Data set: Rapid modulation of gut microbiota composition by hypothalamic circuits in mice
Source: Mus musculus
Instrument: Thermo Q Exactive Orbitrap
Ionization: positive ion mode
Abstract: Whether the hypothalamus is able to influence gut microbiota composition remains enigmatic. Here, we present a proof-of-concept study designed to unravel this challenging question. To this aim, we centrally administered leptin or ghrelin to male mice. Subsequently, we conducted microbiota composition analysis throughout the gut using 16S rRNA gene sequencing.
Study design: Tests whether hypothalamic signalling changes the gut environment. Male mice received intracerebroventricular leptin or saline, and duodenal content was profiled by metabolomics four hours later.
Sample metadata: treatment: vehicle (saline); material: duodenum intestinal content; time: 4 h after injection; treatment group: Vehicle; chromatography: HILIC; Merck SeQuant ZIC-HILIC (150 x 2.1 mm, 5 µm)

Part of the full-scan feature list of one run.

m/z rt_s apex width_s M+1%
80.948 747 5.8e4 16 -
222.149 747 5.7e4 51 -
228.196 747 5.2e4 80 -
100.039 747 4.2e4 32 -
145.108 747 3.8e4 32 -
177.087 751 1.2e6 13 -
150.076 751 4.8e5 13 -
132.106 751 4.4e5 26 -
118.082 751 1.9e5 16 -
302.063 751 1.4e5 23 -
469.222 751 9.3e4 16 -
112.076 751 7.6e4 90 -
158.081 751 7.4e4 80 -
186.076 751 6.3e4 61 -
152.107 751 6.3e4 84 -
78.045 751 5.3e4 52 -
176.107 751 4.2e4 32 -
640.439 754 4.6e5 13 -
204.087 754 3.2e5 16 -
401.287 754 2.4e5 16 -
140.071 754 5.4e4 74 -
185.092 754 4.3e4 77 -
97.063 754 4.3e4 32 -
186.124 754 3.5e4 39 -
123.055 757 1.5e6 45 -
124.100 757 1.4e6 26 -
113.071 757 3.0e5 52 -
158.092 757 4.2e4 13 -
129.102 760 3.4e5 33 -
260.027 760 2.1e5 16 -
73.076 760 4.1e4 26 -
198.053 764 1.4e6 10 -
173.021 764 2.6e5 20 -
122.081 764 2.4e5 13 -
248.124 764 2.4e5 13 -
146.092 764 9.8e4 61 -
453.282 764 8.0e4 19 -
124.087 764 3.6e4 39 -
610.355 767 4.1e5 13 36
489.230 767 3.1e5 13 -
498.340 767 2.1e5 13 -
249.673 767 1.4e5 13 -
140.011 767 9.4e4 19 -
470.333 767 9.3e4 13 -
85.067 767 6.3e4 112 -
83.052 767 4.7e4 32 -
158.096 767 4.3e4 55 -
142.097 767 4.1e4 36 -
239.149 767 3.7e4 42 -
114.062 770 1.1e6 23 -
114.033 770 3.9e5 42 -
234.108 770 3.4e5 13 -
276.119 770 3.1e5 10 -
758.569 770 1.9e5 186 -
113.107 770 1.8e5 16 -
130.109 770 8.5e4 42 -
300.289 770 7.0e4 100 -
238.099 770 6.4e4 87 -
130.061 770 5.0e4 39 -
68.050 770 4.8e4 39 -
281.106 770 4.3e4 19 -
144.138 770 3.7e4 42 -
353.134 773 7.5e5 13 -
148.097 773 3.6e5 19 -
169.061 773 1.8e5 42 -
190.144 773 1.6e5 96 -
81.042 773 1.5e5 80 -
152.070 773 1.4e5 68 -
110.057 773 1.4e5 52 -
282.279 773 1.1e5 68 -
133.074 773 9.9e4 32 -
142.061 773 8.6e4 80 -
194.048 773 8.1e4 19 -
503.501 773 7.5e4 35 -
610.539 773 6.3e4 61 -
154.097 773 6.3e4 16 -
181.097 773 5.0e4 87 -
787.602 773 4.9e4 64 -
116.010 773 4.7e4 13 -
168.065 773 4.3e4 42 -
303.145 777 1.6e6 16 15
177.087 777 5.4e5 13 -
169.097 777 3.8e5 35 -
166.081 777 1.7e5 74 -
195.123 777 1.7e5 90 -
354.336 777 1.4e5 116 -
240.925 777 1.1e5 26 -
388.254 777 7.7e4 93 -
205.097 777 7.4e4 77 -
234.956 777 7.1e4 29 -
223.988 777 5.4e4 22 -
222.135 777 5.3e4 61 -
138.043 777 5.1e4 52 -
222.149 777 4.9e4 29 -
145.986 777 4.8e4 45 -
432.280 777 4.7e4 42 -
138.066 777 4.6e4 29 -
184.108 777 4.5e4 26 -
228.134 777 3.5e4 35 -
242.115 780 1.4e6 13 -
218.113 780 1.2e6 13 -
350.734 780 9.9e5 13 35
104.107 780 8.9e5 26 -
207.098 780 7.6e5 13 -
132.066 780 5.7e5 13 -
700.461 780 5.0e5 13 45
252.144 780 1.4e5 19 -
183.975 780 6.4e4 26 -
92.002 780 4.0e4 23 -
114.045 780 3.7e4 45 -
227.125 783 1.9e6 55 8
133.061 783 1.3e6 13 -
114.062 783 1.1e6 35 4
258.110 783 9.6e5 13 -
517.775 783 3.7e5 13 -
343.208 783 2.9e5 13 -
457.277 783 2.2e5 13 -
278.135 783 1.1e5 29 -
786.599 783 9.8e4 93 -
782.568 783 9.6e4 93 -
181.134 783 6.1e4 19 -
198.089 786 4.2e5 13 -
116.107 786 1.5e5 22 -
571.344 786 1.1e5 13 -
158.922 786 8.5e4 29 -
344.228 786 8.3e4 90 -
164.930 786 7.3e4 22 -
262.907 786 7.2e4 26 -
167.013 786 5.6e4 22 -
121.076 786 5.4e4 13 -
99.055 786 5.0e4 64 -
400.295 786 4.1e4 16 -
186.087 786 4.0e4 22 -
430.302 789 8.4e4 13 -
81.026 789 5.9e4 19 -
248.124 793 7.3e5 13 -
142.948 793 3.9e5 29 -
114.100 793 3.1e5 29 -
204.098 793 1.8e5 13 -
266.160 793 1.7e5 16 -
151.096 793 1.0e5 87 -
114.084 793 7.1e4 22 -
154.059 793 6.0e4 26 -
138.995 793 5.8e4 29 -
137.071 793 5.6e4 26 -
209.946 793 4.9e4 13 -
83.067 793 4.5e4 19 -
158.964 793 4.4e4 16 -
373.281 796 2.2e5 29 -
157.061 796 1.9e5 35 -
107.967 796 1.5e5 19 -
368.229 796 7.3e4 16 -
601.333 796 5.6e4 13 -
99.042 796 4.5e4 39 -
72.081 799 1.6e6 26 -
90.058 799 4.1e5 32 -
132.107 799 3.6e5 29 -
114.091 799 1.2e5 35 -
348.310 799 9.1e4 13 -
90.053 802 4.0e5 22 -
98.982 802 2.1e5 26 -
110.020 802 1.9e5 67 -
258.132 805 8.9e5 19 -
84.057 805 6.8e5 348 -
221.018 805 1.7e5 16 -
121.076 805 1.5e5 16 -
195.088 805 1.0e5 61 -
90.094 805 9.1e4 32 -
166.097 805 8.6e4 26 -
86.096 809 1.9e6 16 -
72.081 809 1.8e6 166 -
794.297 809 1.1e6 13 -
553.169 809 6.4e5 13 -
121.065 809 6.1e5 38 10
71.072 809 4.3e5 9 -
173.129 809 4.0e5 13 -
166.062 809 3.6e5 13 -
166.026 809 3.2e5 13 -
138.116 809 3.0e5 51 -
64.777 809 2.7e5 13 -
71.071 809 2.4e5 9 -
133.099 809 2.4e5 22 -
92.110 809 2.3e5 22 -
542.173 809 2.0e5 13 -
90.078 809 1.9e5 19 -
116.067 809 1.6e5 48 -
443.589 809 1.6e5 16 -
90.032 809 1.5e5 35 -
71.070 809 1.4e5 13 -
60.080 809 1.3e5 13 -
140.011 809 1.2e5 16 -
159.113 809 1.2e5 19 -
670.725 809 1.1e5 13 -
90.033 809 1.1e5 22 -
92.037 809 9.8e4 132 -
179.064 809 7.8e4 90 -
174.124 809 7.7e4 42 -
131.081 812 1.8e6 16 -
371.169 812 1.4e6 19 16
382.226 812 1.2e6 13 26
86.071 812 8.0e5 125 -
258.136 812 6.3e5 16 -
117.066 812 5.9e5 19 -
70.065 812 5.1e5 61 -
308.090 812 4.3e5 19 -
164.092 812 2.6e5 54 -
387.296 812 1.7e5 16 -
114.055 812 1.6e5 19 -
95.063 812 1.3e5 19 -
75.076 812 6.7e4 74 -
91.059 815 1.6e6 19 -
114.062 815 1.1e6 45 -
106.051 815 9.6e5 19 -
177.102 815 7.7e5 48 -
83.058 815 6.3e5 35 -
132.096 815 3.6e5 29 -
515.355 815 3.0e5 13 -
83.040 815 2.2e5 29 -
163.071 815 2.2e5 22 -
138.102 815 1.6e5 25 -
175.110 815 1.2e5 54 -
132.113 815 8.3e4 22 -
98.072 815 4.9e4 25 -
308.109 818 1.8e5 16 -
136.062 821 1.6e6 71 -
141.113 821 9.6e5 382 -
269.160 821 6.7e5 13 -
608.088 821 5.3e5 13 -
625.115 821 4.9e5 13 -
502.498 821 1.9e5 176 -
630.071 821 1.8e5 13 -
138.055 821 7.2e4 42 -
264.119 821 6.3e4 16 -
99.042 821 6.3e4 42 -
171.113 821 4.7e4 51 -
160.076 825 3.3e5 61 -
74.071 825 1.8e5 45 -
138.058 825 9.0e4 16 -
176.103 825 5.3e4 29 -
164.008 825 5.3e4 45 -
372.224 828 7.5e5 13 15
79.029 828 6.7e5 86 -
261.119 828 6.5e5 13 -
114.099 828 5.0e5 22 -
142.026 828 3.6e5 48 -
613.343 828 3.0e5 13 68
324.059 828 2.2e5 16 -
283.101 828 2.0e5 16 -
204.087 828 1.6e5 125 -
134.045 828 1.6e5 45 -
437.250 828 1.5e5 16 -
114.091 828 1.4e5 29 -
166.081 828 1.4e5 61 -
430.302 828 1.2e5 19 -
456.318 828 1.2e5 19 -
348.070 828 1.2e5 51 -
146.060 828 1.0e5 29 -
118.090 828 9.9e4 42 -
114.077 828 8.9e4 80 -
344.228 828 8.5e4 35 -
182.092 828 8.2e4 29 -
100.050 828 6.6e4 137 -
226.012 828 5.5e4 29 -
210.124 828 5.1e4 16 -
183.989 828 4.9e4 29 -
267.172 828 4.1e4 48 -
130.086 831 1.7e6 122 -
124.100 831 1.6e6 23 -
79.990 831 9.9e5 93 -
121.065 831 8.9e5 19 -
88.076 831 7.5e5 26 -
132.066 831 6.3e5 48 -
329.193 831 4.4e5 13 -
60.081 831 3.9e5 64 -
114.034 831 3.8e5 55 -
132.107 831 2.7e5 45 -
144.081 831 2.2e5 86 -
114.074 831 2.1e5 131 -
142.948 831 1.5e5 45 -
90.977 831 1.3e5 45 -
110.057 831 1.2e5 58 -
114.080 831 1.2e5 42 -
127.061 831 1.0e5 115 -
117.068 831 8.6e4 61 -
782.568 831 7.8e4 102 -
75.057 831 7.6e4 61 -
142.117 831 7.1e4 131 -
168.092 831 6.9e4 64 -
256.175 831 6.3e4 221 -
158.096 831 6.1e4 55 -
242.150 831 6.0e4 51 -
172.133 831 5.7e4 55 -
119.083 831 5.7e4 93 -
159.124 831 5.6e4 250 -
177.087 831 4.4e4 16 -
400.321 831 4.4e4 16 -
137.107 831 4.2e4 55 -
222.135 831 3.7e4 16 -
138.091 834 1.4e6 54 8
114.062 834 1.3e6 86 -
146.081 834 1.1e6 74 -
90.052 834 2.8e5 26 -
81.042 834 1.3e5 26 -
121.081 834 1.3e5 58 -
132.109 834 1.2e5 19 -
77.036 834 1.1e5 26 -
132.061 834 8.5e4 80 -
97.076 834 7.5e4 764 -
147.115 834 6.5e4 48 -
156.066 834 5.1e4 29 -
105.044 834 3.6e4 29 -
193.082 837 1.1e6 13 -
234.108 837 6.4e5 13 -
166.093 837 1.0e5 39 -
81.988 837 9.2e4 311 -
166.097 837 7.9e4 19 -
228.122 837 7.4e4 51 -
503.501 837 6.1e4 48 -
146.096 837 6.1e4 77 -
114.046 837 6.1e4 32 -
183.084 837 5.5e4 45 -
199.108 837 5.2e4 48 -
126.102 837 4.0e4 45 -
114.063 841 1.2e6 70 -
136.048 841 9.7e5 55 -
303.145 841 5.4e5 13 -
425.250 841 4.7e5 16 -
245.186 841 3.7e5 13 -
157.061 841 3.0e5 58 -
387.271 841 2.0e5 16 -
340.198 841 2.0e5 13 -
173.078 841 1.7e5 51 -
148.993 841 1.0e5 39 -
560.079 841 9.1e4 16 -
209.946 841 8.3e4 48 -
298.274 841 7.3e4 39 -
102.128 841 6.1e4 48 -
223.988 841 6.0e4 45 -
432.280 841 5.6e4 29 -
145.985 841 5.1e4 29 -
183.113 841 5.0e4 45 -
206.118 841 4.9e4 51 -
114.086 844 7.0e4 39 -
122.060 844 5.7e4 61 -
113.107 844 4.1e4 19 -
334.663 847 3.4e5 13 -
359.265 847 3.4e5 16 -
391.236 847 1.3e5 26 -
416.286 847 1.1e5 22 -
220.093 850 1.4e5 13 -
154.072 850 9.4e4 45 -
166.094 850 8.2e4 22 -
114.128 850 7.0e4 22 -
93.065 850 4.6e4 29 -
231.170 853 1.3e5 42 -
123.100 853 1.2e5 64 -
486.303 853 9.9e4 19 -
456.292 853 8.5e4 16 -
110.058 853 8.3e4 86 -
380.327 853 8.1e4 182 -
132.144 853 4.9e4 26 -
228.134 853 4.8e4 35 -
107.967 857 2.7e5 42 -
301.187 857 2.5e5 13 -
114.056 857 1.8e5 83 -
114.091 857 1.2e5 22 -
370.208 857 9.8e4 19 -
532.269 857 5.9e4 19 -
114.046 857 5.4e4 83 -
269.107 857 5.4e4 48 -
74.060 860 1.8e6 23 -
88.112 860 1.1e6 32 6
88.076 860 8.1e5 54 -
342.156 860 3.9e5 16 -
114.099 860 3.6e5 51 -
61.029 860 3.5e5 19 -
376.296 860 3.2e5 77 21
132.097 860 2.1e5 80 -
474.303 860 2.1e5 13 -
192.102 860 1.6e5 38 -
180.102 860 1.6e5 42 -
229.155 860 1.5e5 19 -
154.072 860 1.3e5 35 -
110.059 860 9.2e4 109 -
142.061 860 9.1e4 83 -
181.072 860 7.9e4 48 -
123.941 860 7.8e4 39 -
208.119 860 7.6e4 58 -
123.097 860 7.5e4 86 -
158.081 860 7.3e4 67 -
196.097 860 6.7e4 22 -
166.073 860 6.7e4 42 -
127.050 860 6.5e4 74 -
188.128 860 6.5e4 42 -
222.149 860 6.3e4 55 -
181.097 860 6.3e4 45 -
210.112 860 6.1e4 32 -
200.103 860 5.4e4 45 -
158.964 860 5.4e4 35 -
220.118 860 5.1e4 29 -
